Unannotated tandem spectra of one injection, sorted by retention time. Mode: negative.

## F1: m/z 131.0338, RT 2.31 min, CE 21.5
mz = [85.064, 87.044, 98.938, 99.924, 113.925, 131.034]
height = [10, 24, 6, 51, 100, 16]

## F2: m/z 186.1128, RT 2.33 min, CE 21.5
mz = [98.967, 99.924, 125.096, 139.888, 141.905, 142.912, 158.892, 186.113]
height = [4, 4, 71, 5, 7, 4, 12, 100]

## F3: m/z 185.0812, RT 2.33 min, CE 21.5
mz = [55.039, 70.981, 79.885, 98.965, 99.925, 123.080, 125.096, 127.887, 130.143, 140.899, 141.091, 156.894, 185.081]
height = [10, 57, 9, 12, 13, 13, 14, 13, 10, 32, 98, 69, 100]

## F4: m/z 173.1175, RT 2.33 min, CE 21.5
mz = [59.012, 70.995, 85.945, 99.889, 99.924, 100.932, 101.940, 111.080, 115.919, 116.927, 118.932, 127.111, 129.878, 129.935, 147.946, 153.097, 173.117]
height = [4, 1, 7, 2, 75, 28, 4, 21, 79, 100, 2, 2, 7, 16, 2, 2, 29]

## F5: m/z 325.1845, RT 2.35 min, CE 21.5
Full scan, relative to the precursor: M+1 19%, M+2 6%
mz = [325.105, 325.184, 325.247, 325.265]
height = [1, 100, 1, 1]

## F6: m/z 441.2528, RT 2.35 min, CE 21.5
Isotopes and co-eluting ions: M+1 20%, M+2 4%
mz = [69.083, 112.984, 264.247, 293.179, 441.253]
height = [19, 1, 1, 3, 100]

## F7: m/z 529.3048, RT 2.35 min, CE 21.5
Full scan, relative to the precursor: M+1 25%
mz = [113.023, 128.888, 264.857, 279.233, 312.094, 405.880, 504.974, 529.305]
height = [2, 1, 1, 2, 1, 1, 1, 100]

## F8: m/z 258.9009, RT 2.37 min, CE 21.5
mz = [99.924, 200.858]
height = [5, 100]

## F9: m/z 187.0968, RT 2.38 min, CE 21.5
mz = [70.906, 97.930, 98.938, 99.924, 113.924, 115.919, 116.927, 125.096, 142.897, 143.070, 143.898, 158.892, 159.893, 187.097]
height = [10, 3, 3, 5, 9, 4, 2, 49, 4, 3, 5, 8, 8, 100]

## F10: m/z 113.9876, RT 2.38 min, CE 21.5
mz = [68.994, 69.879, 69.998, 97.930, 113.988]
height = [100, 5, 90, 71, 20]

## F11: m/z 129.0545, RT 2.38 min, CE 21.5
mz = [84.984, 85.028, 99.924, 101.023, 121.882]
height = [28, 39, 100, 25, 20]

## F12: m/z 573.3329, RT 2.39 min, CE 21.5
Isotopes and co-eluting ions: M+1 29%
mz = [56.352, 63.702, 63.705, 66.270, 70.121, 70.125, 73.205, 97.267, 113.367, 172.214, 230.373, 421.986, 573.334]
height = [2, 3, 5, 2, 6, 13, 2, 2, 2, 2, 2, 2, 100]

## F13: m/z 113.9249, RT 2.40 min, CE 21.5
mz = [68.994, 69.998, 97.930, 113.925]
height = [15, 15, 11, 100]

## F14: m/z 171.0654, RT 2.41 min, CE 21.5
mz = [71.905, 93.049, 97.930, 113.925, 114.932, 115.919, 127.075, 127.112, 171.065]
height = [10, 11, 13, 24, 13, 20, 100, 24, 50]

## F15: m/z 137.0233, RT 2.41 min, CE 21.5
mz = [93.033, 108.020, 115.974, 118.041, 137.024]
height = [82, 23, 21, 21, 100]

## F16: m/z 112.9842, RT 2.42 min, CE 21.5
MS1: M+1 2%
mz = [68.994, 112.984]
height = [100, 9]

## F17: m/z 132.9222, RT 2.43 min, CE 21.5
mz = [100.932, 115.919, 116.919, 132.922]
height = [9, 100, 4, 19]

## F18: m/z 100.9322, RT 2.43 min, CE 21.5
mz = [69.031, 69.036, 83.929, 100.932]
height = [8, 1, 1, 100]

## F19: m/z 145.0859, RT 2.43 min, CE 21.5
mz = [83.049, 99.080, 99.924, 100.932, 101.059, 101.932, 115.919, 115.960, 116.919, 116.927]
height = [1, 1, 7, 77, 3, 9, 100, 1, 11, 4]

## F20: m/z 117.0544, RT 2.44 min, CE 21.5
mz = [99.924, 100.924]
height = [100, 17]

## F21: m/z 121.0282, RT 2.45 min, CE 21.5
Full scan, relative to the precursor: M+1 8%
mz = [94.029, 115.912, 121.028]
height = [3, 2, 100]

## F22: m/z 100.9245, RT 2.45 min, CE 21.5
mz = [83.929, 100.925]
height = [1, 100]

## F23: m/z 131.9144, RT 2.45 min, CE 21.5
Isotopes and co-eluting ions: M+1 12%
mz = [99.924, 100.932, 115.919]
height = [11, 6, 100]

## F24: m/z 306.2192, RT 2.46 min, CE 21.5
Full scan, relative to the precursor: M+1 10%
mz = [158.975, 306.219]
height = [2, 100]

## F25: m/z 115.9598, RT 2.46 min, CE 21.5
mz = [70.922, 99.924, 115.958]
height = [8, 100, 5]

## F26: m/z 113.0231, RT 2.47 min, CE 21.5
mz = [68.994, 69.938]
height = [100, 2]

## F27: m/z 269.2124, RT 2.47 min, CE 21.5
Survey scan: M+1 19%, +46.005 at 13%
mz = [114.933, 120.850, 124.052, 269.212]
height = [3, 3, 3, 100]

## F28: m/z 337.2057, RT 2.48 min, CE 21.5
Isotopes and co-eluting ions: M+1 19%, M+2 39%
mz = [70.064, 246.823, 337.206]
height = [2, 1, 100]

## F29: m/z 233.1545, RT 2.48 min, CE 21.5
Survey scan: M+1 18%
mz = [83.049, 84.949, 113.848, 188.942, 233.154]
height = [2, 1, 1, 1, 100]

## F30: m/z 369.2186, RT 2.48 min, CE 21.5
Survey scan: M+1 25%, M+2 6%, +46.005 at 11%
mz = [59.016, 70.882, 191.080, 233.165, 235.047, 295.181, 353.063]
height = [17, 100, 20, 38, 20, 31, 22]

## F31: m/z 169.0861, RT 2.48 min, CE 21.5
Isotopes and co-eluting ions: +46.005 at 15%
mz = [62.056, 71.049, 125.060, 125.096, 141.091, 169.086]
height = [4, 9, 5, 100, 6, 50]

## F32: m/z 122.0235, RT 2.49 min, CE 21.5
mz = [70.058, 94.029, 95.012, 122.023]
height = [100, 21, 9, 88]

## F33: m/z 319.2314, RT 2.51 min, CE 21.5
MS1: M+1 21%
mz = [87.910, 260.820, 275.786, 302.039, 319.231]
height = [1, 1, 1, 1, 100]

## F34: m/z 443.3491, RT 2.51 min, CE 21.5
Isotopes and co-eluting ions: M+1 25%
mz = [71.013, 102.054, 143.872, 278.280]
height = [66, 100, 14, 15]

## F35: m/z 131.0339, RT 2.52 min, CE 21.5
mz = [53.951, 66.997, 78.900, 85.064, 87.044, 98.938, 99.924, 113.925, 131.034]
height = [4, 4, 4, 11, 27, 6, 44, 100, 11]

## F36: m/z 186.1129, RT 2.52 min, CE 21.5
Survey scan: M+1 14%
mz = [97.065, 118.019, 125.096, 139.888, 141.904, 142.896, 158.892, 167.913, 186.113]
height = [4, 4, 71, 5, 4, 6, 13, 4, 100]

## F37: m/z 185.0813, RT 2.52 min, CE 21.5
mz = [54.977, 72.905, 99.924, 123.080, 125.096, 139.889, 140.899, 141.091, 156.894, 185.081]
height = [11, 11, 22, 18, 16, 14, 34, 97, 79, 100]

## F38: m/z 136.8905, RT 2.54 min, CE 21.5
mz = [70.016, 70.021, 82.085, 93.033, 98.018, 136.891]
height = [14, 4, 2, 8, 2, 100]

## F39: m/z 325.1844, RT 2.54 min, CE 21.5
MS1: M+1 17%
mz = [89.037, 115.086, 175.865, 325.184]
height = [4, 4, 7, 100]

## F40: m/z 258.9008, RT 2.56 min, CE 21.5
mz = [99.924, 200.858]
height = [5, 100]

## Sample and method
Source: Solanum lycopersicum
Instrument: Thermo Q Exactive Plus Orbitrap
Study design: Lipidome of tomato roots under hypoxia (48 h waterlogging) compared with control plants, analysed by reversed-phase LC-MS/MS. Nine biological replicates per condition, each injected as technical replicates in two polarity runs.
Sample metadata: extract: isopropanol/chloroform/methanol lipid extraction; strain: Moneymaker; method: C30 reversed phase, negative mode; treatment: control (no waterlogging); material: roots
Dataset: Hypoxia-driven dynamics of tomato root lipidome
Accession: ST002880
